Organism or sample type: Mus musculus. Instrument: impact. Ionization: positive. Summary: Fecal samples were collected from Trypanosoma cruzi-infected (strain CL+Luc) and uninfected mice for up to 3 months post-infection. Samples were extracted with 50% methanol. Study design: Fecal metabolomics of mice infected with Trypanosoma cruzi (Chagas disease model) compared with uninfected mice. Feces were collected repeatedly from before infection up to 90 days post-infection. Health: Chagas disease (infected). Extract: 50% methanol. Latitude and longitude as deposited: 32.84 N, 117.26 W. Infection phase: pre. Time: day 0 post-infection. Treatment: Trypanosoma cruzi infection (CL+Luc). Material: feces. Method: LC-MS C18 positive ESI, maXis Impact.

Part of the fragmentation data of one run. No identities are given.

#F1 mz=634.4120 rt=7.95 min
strong (>30%): 634.4112
weak (<5%): 607.3616 605.9111 605.4056 549.3241 491.2846 433.2431 389.2598 375.2025 233.1785 175.1363 117.0948 103.0448 99.0854

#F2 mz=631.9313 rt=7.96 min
strong (>30%): 628.4194 605.4030 549.3293 433.2477 389.2545 375.2024 175.1379 117.0962 99.0851 87.0499
medium (5-30%): 491.2835 255.1625 233.1806 157.1084

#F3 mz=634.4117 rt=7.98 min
strong (>30%): 634.4109
weak (<5%): 607.3636 605.4113 549.3267 491.2813 433.2450 389.2537 375.2007 233.1815 175.1374 157.1089 117.0963 115.0802 103.0430

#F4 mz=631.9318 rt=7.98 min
strong (>30%): 628.9256 628.4133 607.3643 549.3362 491.2810 433.2489 389.2505 375.2003 371.2443 175.1396 157.1254 117.0952 103.0459 87.0506

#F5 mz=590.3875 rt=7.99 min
strong (>30%): 590.3837 554.3727
medium (5-30%): 588.3542 587.3843 555.3751 554.8779 532.6852 411.3648 403.2403 371.2434 175.1373 131.0766 117.0954 89.0663

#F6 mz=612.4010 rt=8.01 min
strong (>30%): 612.3980
medium (5-30%): 117.0981
weak (<5%): 593.3931 583.3992 505.3042 313.2025 279.2334 233.1779 175.1340 137.1106 131.0755 117.0581 99.0864 87.0492

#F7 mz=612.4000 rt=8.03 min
strong (>30%): 612.3962
weak (<5%): 584.3960 583.8942 583.3956 576.3855 563.3427 447.2567 389.2166 331.2086 279.2358 233.1785 175.1377 117.0975 115.0784

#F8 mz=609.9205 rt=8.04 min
strong (>30%): 607.3875 606.9156 606.7181 606.4061 583.8895 583.3943 563.3422 505.3067 389.2541 233.1819 175.1366 157.1071 117.0968 95.0901

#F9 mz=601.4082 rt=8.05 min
strong (>30%): 337.2068
medium (5-30%): 599.4304 598.3755 505.2992 447.2617 389.2154 355.2197 338.2140 325.2159 320.1994 319.2004 133.0920 117.0972 117.0599

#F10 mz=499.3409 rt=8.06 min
strong (>30%): 499.3410
medium (5-30%): 497.3589 497.3333
weak (<5%): 496.3219 482.3361 481.3324

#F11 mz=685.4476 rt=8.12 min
strong (>30%): 685.4452
medium (5-30%): 117.0956
weak (<5%): 656.4370 651.3909 593.3483 477.2655 419.2253 389.2512 361.1853 233.1763 175.1374 157.1086 87.0495 81.0378

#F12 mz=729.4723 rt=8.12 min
strong (>30%): 729.4706
medium (5-30%): 175.1363 117.0953
weak (<5%): 681.3984 623.3589 449.2420 447.2943 391.1935 333.1545 233.1789 186.1279 157.1255 157.1086 99.0844

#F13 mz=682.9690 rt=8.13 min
strong (>30%): 679.4579 593.3467 233.1773 175.1360 117.0956
medium (5-30%): 651.3868 419.2291 389.2509 361.1888 313.1999 255.1594 186.1262 157.1091 99.0850

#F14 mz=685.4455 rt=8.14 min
strong (>30%): 685.4443
medium (5-30%): 117.0964
weak (<5%): 651.3919 535.3095 477.2682 447.2966 389.2533 361.1855 313.2026 233.1798 186.1290 175.1375 157.1277 157.1087

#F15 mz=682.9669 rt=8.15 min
strong (>30%): 679.4596 535.3082 477.2700 447.2960 389.2528 361.1862 233.1794 186.1285 175.1367 157.1230 157.1099 117.0974 108.0917 103.0444

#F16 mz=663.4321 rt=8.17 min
strong (>30%): 663.4307
medium (5-30%): 117.0969
weak (<5%): 661.4610 607.3640 549.3251 433.2404 375.2005 313.2003 233.1777 186.1270 175.1364 157.1273 157.1064 103.0434

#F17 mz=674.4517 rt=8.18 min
strong (>30%): 671.9199 671.4229 175.1389 117.0963 103.0439 99.0865
medium (5-30%): 672.4202 670.9222 593.3434 535.3128 477.2641 205.1085 157.1268 115.0795

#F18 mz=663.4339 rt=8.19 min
strong (>30%): 663.4312
weak (<5%): 634.4307 607.3633 549.3257 491.2857 433.2455 389.2553 375.2025 371.2488 175.1373 117.0958 103.0439 99.0866 87.0486

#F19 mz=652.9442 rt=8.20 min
strong (>30%): 175.1380 117.0958 103.0453
medium (5-30%): 651.4135 650.4141 650.3746 649.9304 649.4396 491.2838 433.2389 375.1950 233.1803 115.0796 99.0847

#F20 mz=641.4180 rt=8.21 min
strong (>30%): 641.4189
weak (<5%): 613.4162 612.4120 581.7136 581.3831 580.7156 505.3124 372.2378 255.1614 175.1378 131.0758 117.0939 117.0606 99.0861

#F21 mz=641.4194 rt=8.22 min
strong (>30%): 641.4193
medium (5-30%): 175.1373 117.0956
weak (<5%): 612.4078 582.0464 505.3075 447.2610 389.2534 389.2200 371.2422 313.2003 233.1806 157.1069 117.0597

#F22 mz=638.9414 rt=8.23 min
strong (>30%): 635.4266 612.9138 612.4149 581.7172 389.2138 175.1364 157.1283 117.0951
medium (5-30%): 636.0759 505.2963 447.2614 313.2033 233.1751 87.0503

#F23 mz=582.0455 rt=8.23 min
strong (>30%): 582.0450
medium (5-30%): 580.3728 579.6860 579.3586 563.3787 539.3075 505.3342 447.2952 389.2544 331.2086 313.2021 175.1393 133.0883 117.0949

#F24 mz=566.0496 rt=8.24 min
strong (>30%): 563.3732 553.3204 549.3446 505.3273 495.2798 447.2978 437.2401 389.2525 371.2442 313.2045 175.1355 145.0925 133.0925 117.0969

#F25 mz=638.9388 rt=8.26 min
strong (>30%): 635.9364 635.4285 612.9208 612.4112 505.3048 447.2566 389.2525 389.2196 175.1369 133.0907 117.0949 99.0864
medium (5-30%): 621.3873 313.2014

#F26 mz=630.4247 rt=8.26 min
strong (>30%): 628.4598 627.4546 621.3813 571.7183 563.3419 505.2972 447.2594 389.2505 389.2151 157.1255 117.0968 117.0589 115.0833 99.0863

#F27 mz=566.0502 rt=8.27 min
strong (>30%): 563.3732 554.3187 553.3192 505.3330 447.2960 437.2503 389.2524 371.2470 313.2039 177.1147 175.1384 161.1378 145.0901 117.0954

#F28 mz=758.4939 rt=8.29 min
strong (>30%): 758.4925
medium (5-30%): 175.1370 117.0955
weak (<5%): 739.4476 681.4021 623.3618 565.3206 447.2932 389.2520 233.1762 186.1293 157.1242 157.1085 99.0862

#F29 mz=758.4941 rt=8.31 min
strong (>30%): 758.4924
medium (5-30%): 175.1368 117.0961
weak (<5%): 739.4471 681.4136 623.3655 565.3198 447.2921 331.2138 233.1806 186.1284 157.1256 157.1101 99.0858

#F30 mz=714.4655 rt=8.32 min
strong (>30%): 714.4663
medium (5-30%): 117.0965
weak (<5%): 709.4332 651.3920 593.3577 535.3106 477.2661 447.2977 389.2513 233.1780 186.1283 175.1372 157.1074 103.0446

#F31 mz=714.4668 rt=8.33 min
strong (>30%): 714.4663
medium (5-30%): 175.1367 117.0959
weak (<5%): 709.4319 651.3909 593.3478 535.3107 477.2694 447.2940 389.2540 233.1794 186.1272 157.1239 103.0439

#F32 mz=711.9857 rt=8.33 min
strong (>30%): 709.4338 651.3948 593.3503 535.3093 477.2732 447.2988 389.2500 361.1857 291.2206 233.1780 175.1368 157.1077 117.0965 103.0437

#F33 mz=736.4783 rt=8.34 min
strong (>30%): 736.4795
medium (5-30%): 175.1371 117.0961
weak (<5%): 637.3787 579.3334 447.2948 405.2134 389.2515 233.1767 186.1295 157.1239 157.1105 103.0432 99.0864

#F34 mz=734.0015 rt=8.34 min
strong (>30%): 730.9957 730.4912 637.3771 579.3375 389.2512 233.1786 186.1293 175.1378 117.0958 99.0856 87.0499
medium (5-30%): 695.4199 447.2952 157.1245

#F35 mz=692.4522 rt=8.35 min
strong (>30%): 692.4521
medium (5-30%): 175.1393 117.0956
weak (<5%): 663.4467 607.3664 549.3256 491.2825 447.2963 389.2564 375.1972 313.2025 233.1765 186.1274 103.0444

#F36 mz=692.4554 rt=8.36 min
strong (>30%): 692.4535
medium (5-30%): 117.0960
weak (<5%): 665.4115 663.9529 491.2868 447.2915 433.2462 389.2539 313.2001 233.1797 186.1294 175.1372 157.1091 99.0866

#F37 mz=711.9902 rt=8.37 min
strong (>30%): 709.4376 709.1259 708.9846 708.4757 447.2987 233.1794 186.1275 175.1377 157.1071 117.0962 115.0787 103.0447 99.0867
medium (5-30%): 157.1242

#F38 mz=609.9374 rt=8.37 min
strong (>30%): 607.0561 606.7197 606.3911 563.3755 505.3359 447.2946 389.2533 369.3585 331.2137 313.2015 233.1798 175.1375 117.0965 115.0801

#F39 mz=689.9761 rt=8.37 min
strong (>30%): 686.4667 665.4077 607.3711 549.3278 491.2892 433.2448 389.2495 313.2056 233.1788 186.1288 175.1381 117.0958 115.0821 103.0446

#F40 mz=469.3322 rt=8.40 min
strong (>30%): 187.0409
medium (5-30%): 469.3319 188.0447
weak (<5%): 205.0514

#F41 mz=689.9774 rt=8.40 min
strong (>30%): 686.9684 686.4695 665.4124 491.2870 233.1800 175.1369 117.0950 103.0430
medium (5-30%): 630.4182 607.3640 389.2534 375.2030 157.1277 89.0662

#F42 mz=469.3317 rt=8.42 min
strong (>30%): 187.0406
medium (5-30%): 469.3307 205.0522 188.0423
weak (<5%): 305.2824

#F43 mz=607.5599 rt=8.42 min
strong (>30%): 606.0529 369.3535
medium (5-30%): 605.4368 505.3374 389.2545 370.3580 313.2034 217.1957 205.1987 175.1393 135.1210 121.1057 117.0963 109.1066

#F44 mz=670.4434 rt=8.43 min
strong (>30%): 670.4398
weak (<5%): 641.9324 641.4383 563.3541 505.2997 447.2974 447.2608 389.2498 389.2149 313.2052 233.1790 175.1364 117.0959 115.0812

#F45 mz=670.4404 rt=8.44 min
strong (>30%): 670.4406
medium (5-30%): 175.1383 117.0947
weak (<5%): 641.9399 641.4369 621.3856 563.3395 505.3075 447.2574 389.2546 313.2038 233.1766 186.1297 99.0857

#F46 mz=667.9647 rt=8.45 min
strong (>30%): 665.7748 665.4365 665.1010 664.7608 175.1364 117.0970
medium (5-30%): 664.4487 641.4340 505.2982 447.2922 447.2572 389.2551 233.1798 186.1288

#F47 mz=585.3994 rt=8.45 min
strong (>30%): 583.4058 563.3806 553.3209 505.3391 495.2770 447.2914 437.2366 404.2485 389.2561 331.2148 313.2024 175.1394 133.0915 117.0957

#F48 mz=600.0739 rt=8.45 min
strong (>30%): 597.3513 563.3736 539.3068 505.3342 481.2780 448.2917 447.2931 389.2545 331.2108 313.2021 233.1774 117.0983 115.0802 89.0648

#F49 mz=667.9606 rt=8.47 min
strong (>30%): 665.4322 665.0999 664.7621 664.4546 175.1371 117.0984
medium (5-30%): 665.7676 664.9554 641.4337 621.3806 505.3009 389.2175 233.1770 117.0588

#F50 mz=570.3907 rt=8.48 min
strong (>30%): 568.3693 567.3370 563.3770 505.3388 447.2949 393.2157 389.2563 371.2360 331.2113 175.1367 117.0953 99.0839 89.0650 87.0519

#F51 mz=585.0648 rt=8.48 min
strong (>30%): 583.3918 553.3293 505.3362 447.2908 389.2515 375.2158 371.2421 331.2144 239.1465 177.1163 175.1395 157.1127 133.0900 117.0956

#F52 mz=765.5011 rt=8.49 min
strong (>30%): 765.5001
medium (5-30%): 186.1286 175.1365 117.0963
weak (<5%): 753.4587 695.4240 637.3785 521.2973 447.2961 389.2535 233.1799 157.1078 103.0445 99.0861

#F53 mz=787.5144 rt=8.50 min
strong (>30%): 787.5129
medium (5-30%): 389.2525 186.1277 175.1361 117.0963
weak (<5%): 739.4460 681.3988 623.3601 505.3382 447.2950 233.1791 158.0807 157.1070 99.0863

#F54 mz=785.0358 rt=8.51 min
strong (>30%): 782.0300 781.5292 781.0221 175.1376 117.0962
medium (5-30%): 782.5242 739.4464 447.2948 391.1979 389.2512 233.1784 157.1253 103.0439 99.0849

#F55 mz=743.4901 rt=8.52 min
strong (>30%): 743.4879
medium (5-30%): 186.1294 175.1370 117.0968
weak (<5%): 709.4359 535.3125 505.3370 447.2983 419.2299 389.2535 233.1790 215.1503 157.1081 115.0805

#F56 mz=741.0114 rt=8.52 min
strong (>30%): 709.4351 593.3524 447.2978 389.2545 233.1771 175.1367 157.1278 157.1067 117.0959 99.0859
medium (5-30%): 737.4891 651.3877 505.3413 477.2680

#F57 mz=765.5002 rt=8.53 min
strong (>30%): 765.5010
medium (5-30%): 175.1385 117.0967
weak (<5%): 753.4675 695.4221 637.3797 579.3365 521.2987 447.2956 389.2531 233.1789 186.1277 157.1274 103.0452

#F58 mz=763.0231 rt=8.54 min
strong (>30%): 760.0156 759.5154 389.2530 233.1774 186.1286 175.1375 117.0964
medium (5-30%): 759.0129 753.4620 579.3380 447.2943 157.1269 103.0430 87.0511

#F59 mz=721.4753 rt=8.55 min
strong (>30%): 721.4743
medium (5-30%): 117.0963
weak (<5%): 665.4057 607.3715 491.2854 447.2950 433.2430 389.2533 375.2037 313.2003 186.1281 175.1372 157.1081 99.0861

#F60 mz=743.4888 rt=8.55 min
strong (>30%): 743.4870
medium (5-30%): 175.1373 117.0964
weak (<5%): 709.4344 651.3974 593.3506 505.3304 447.2936 389.2537 233.1781 186.1283 157.1252 157.1087 103.0440

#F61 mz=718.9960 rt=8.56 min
strong (>30%): 665.4095 607.3653 549.3231 491.2802 447.2983 433.2413 233.1766 186.1272 175.1358 157.1270 117.0959 103.0435 99.0862
medium (5-30%): 715.4742

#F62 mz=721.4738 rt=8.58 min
strong (>30%): 721.4736
medium (5-30%): 175.1369 117.0951
weak (<5%): 665.4080 549.3243 505.3358 491.2858 447.2937 433.2409 389.2502 375.2005 233.1784 186.1275 103.0439

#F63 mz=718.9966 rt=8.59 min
strong (>30%): 715.9889 715.4844 665.4144 607.3727 491.2885 433.2448 389.2556 175.1370 157.1261 117.0967 115.0788 99.0859 87.0492
medium (5-30%): 233.1791

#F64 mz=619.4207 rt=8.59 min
strong (>30%): 563.3714 539.3016 505.3372 481.2647 447.2949 389.2534 313.1998 233.1791 175.1381 157.1250 133.0909 117.0953 115.0806 89.0661

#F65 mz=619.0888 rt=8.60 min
strong (>30%): 571.3528 563.3775 505.3335 481.2626 447.2935 389.2543 331.2082 233.1782 177.1165 175.1384 157.1272 133.0911 117.0965 99.0863

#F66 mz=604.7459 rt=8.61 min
strong (>30%): 553.3240 505.3358 447.2907 429.2919 389.2546 371.2428 331.2104 313.2010 233.1778 175.1380 133.0897 117.0966 115.0817 89.0658

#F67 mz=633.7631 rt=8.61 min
strong (>30%): 621.4211 563.3776 505.3384 447.2953 389.2551 331.2135 175.1369 157.1088 117.0958
medium (5-30%): 622.4206 506.3444 313.2028 233.1781 99.0861

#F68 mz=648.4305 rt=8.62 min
strong (>30%): 648.4265
medium (5-30%): 645.7462 645.4128 645.0840 644.7503 613.4161 612.9182 612.4156 563.3812 505.3301 447.2998 175.1347 117.0948 87.0498

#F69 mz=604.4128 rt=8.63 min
strong (>30%): 553.3188 505.3389 447.2947 437.2385 389.2543 175.1369 117.0965 115.0818 99.0871
medium (5-30%): 563.3770 448.2961 371.2408 233.1790 133.0930

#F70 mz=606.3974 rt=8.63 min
strong (>30%): 606.3976
medium (5-30%): 563.3803 553.3152 505.3358 491.3087 462.2840 447.2974 389.2521 375.2233 371.2421 331.2125 177.1186 175.1396 117.0965

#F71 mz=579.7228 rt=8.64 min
strong (>30%): 577.7148 577.3828 577.0471 576.7136
medium (5-30%): 578.0524 577.2809 447.2930 421.2070 389.2532 371.2418 331.2123 313.2048 175.1378 117.0961

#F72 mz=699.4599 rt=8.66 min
strong (>30%): 699.4604
weak (<5%): 679.4275 670.4568 621.3857 563.3427 505.3371 505.3008 447.2902 389.2544 389.2172 175.1378 157.1077 117.0966 117.0597

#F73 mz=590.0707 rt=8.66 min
strong (>30%): 567.3352 563.3804 505.3371 498.8155 447.2935 393.2106 389.2561 371.2406 331.2156 313.2009 233.1786 175.1380 117.0959 89.0652

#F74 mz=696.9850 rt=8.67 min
strong (>30%): 693.9749 693.4712 679.4268 670.9666 670.4567 447.2950 447.2598 389.2520 389.2235 233.1773 175.1360 157.1249 117.0960 117.0601

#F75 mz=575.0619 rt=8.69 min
strong (>30%): 563.3726 523.3117 505.3323 447.2968 389.2518 371.2431 349.1837 331.2117 313.1987 175.1373 117.0960
medium (5-30%): 465.2686 407.2287 115.0806

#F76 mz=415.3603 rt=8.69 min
strong (>30%): 151.0801
medium (5-30%): 205.1220 191.1096 177.0951 152.0834
weak (<5%): 240.9229 192.1173 178.1015 123.0848

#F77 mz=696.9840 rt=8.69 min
strong (>30%): 693.9737 693.4738 117.0959
medium (5-30%): 694.4780 692.9753 639.7626 621.3978 447.2890 389.2529 389.2188 233.1803 175.1373 117.0583 99.0854

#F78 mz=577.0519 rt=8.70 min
strong (>30%): 577.0458
medium (5-30%): 563.3799 534.3343 505.3312 447.2922 389.2514 371.2425 349.1855 331.2103 313.1976 233.1793 175.1377 117.0965 115.0813

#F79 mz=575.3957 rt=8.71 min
strong (>30%): 563.3666 523.3081 505.3336 447.2950 389.2549 371.2431 349.1826 331.2156 177.1126 175.1391 133.0916 117.0961
medium (5-30%): 429.2811 313.2070

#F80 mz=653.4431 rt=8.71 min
strong (>30%): 596.0680 595.7341 595.3975 447.2876 389.2479 233.1782 177.1161 175.1375 157.1264 133.0909 117.0962 115.0799 99.0852 89.0645

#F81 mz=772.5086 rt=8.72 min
strong (>30%): 772.5076
medium (5-30%): 186.1282 175.1373 117.0960
weak (<5%): 767.4816 709.4371 505.3328 447.2957 419.2283 389.2559 233.1785 157.1277 157.1073 115.0810

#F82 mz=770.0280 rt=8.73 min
strong (>30%): 766.5131 709.4408 535.3085 447.2969 389.2544 233.1804 186.1270 175.1362 157.1262 157.1072 117.0962 115.0803
medium (5-30%): 651.3961 419.2288

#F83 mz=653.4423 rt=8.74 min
strong (>30%): 641.3716 595.3967 525.2899 505.3356 447.2928 389.2554 175.1376 133.0901 117.0960 99.0854
medium (5-30%): 583.3295 463.2827 233.1771 87.0495

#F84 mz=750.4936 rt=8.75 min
strong (>30%): 750.4938
medium (5-30%): 748.1524 747.8231 747.4828 389.2508 186.1276 175.1367 117.0955
weak (<5%): 748.4896 723.4524 607.3662 447.2937 233.1788 157.1273

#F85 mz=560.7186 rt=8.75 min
strong (>30%): 559.1298 537.3312 515.3299 505.3401 483.3127 447.2889 389.2473 331.2126 313.1980 175.1393 157.1233 117.0959 115.0785 87.0500

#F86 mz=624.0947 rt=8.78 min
strong (>30%): 622.0309 447.2927 389.2518 177.1178 175.1373 133.0924 117.0956
medium (5-30%): 621.4102 563.3743 505.3356 313.2001 233.1776 157.1277 99.0860

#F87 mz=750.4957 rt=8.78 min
strong (>30%): 750.4957
medium (5-30%): 748.1571 747.8197 747.4855 117.0962
weak (<5%): 748.4895 607.3662 447.2953 389.2535 233.1791 186.1282 175.1382 157.1273 103.0435

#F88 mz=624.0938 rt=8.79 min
strong (>30%): 622.0308 621.4185 611.3645 563.3765 505.3357 447.2935 437.2376 389.2564 177.1177 175.1377 133.0914 117.0964 115.0806 99.0853

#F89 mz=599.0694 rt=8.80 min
strong (>30%): 596.7295 596.3922 596.0601
medium (5-30%): 597.0661 595.3336 563.3716 505.3380 447.2978 389.2556 331.2098 175.1370 133.0901 117.0961 99.0852

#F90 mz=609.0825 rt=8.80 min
strong (>30%): 606.3883 606.0559 505.3397 447.2926 389.2516 313.2030 233.1788 175.1371 133.0911 117.0970 115.0805 99.0853 89.0662 87.0498

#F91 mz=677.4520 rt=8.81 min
strong (>30%): 677.4465
medium (5-30%): 675.1135 674.7714 674.4423 674.1078 642.4404 641.9395 641.4388 447.3008 389.2531 233.1763 175.1375 117.0956 99.0847
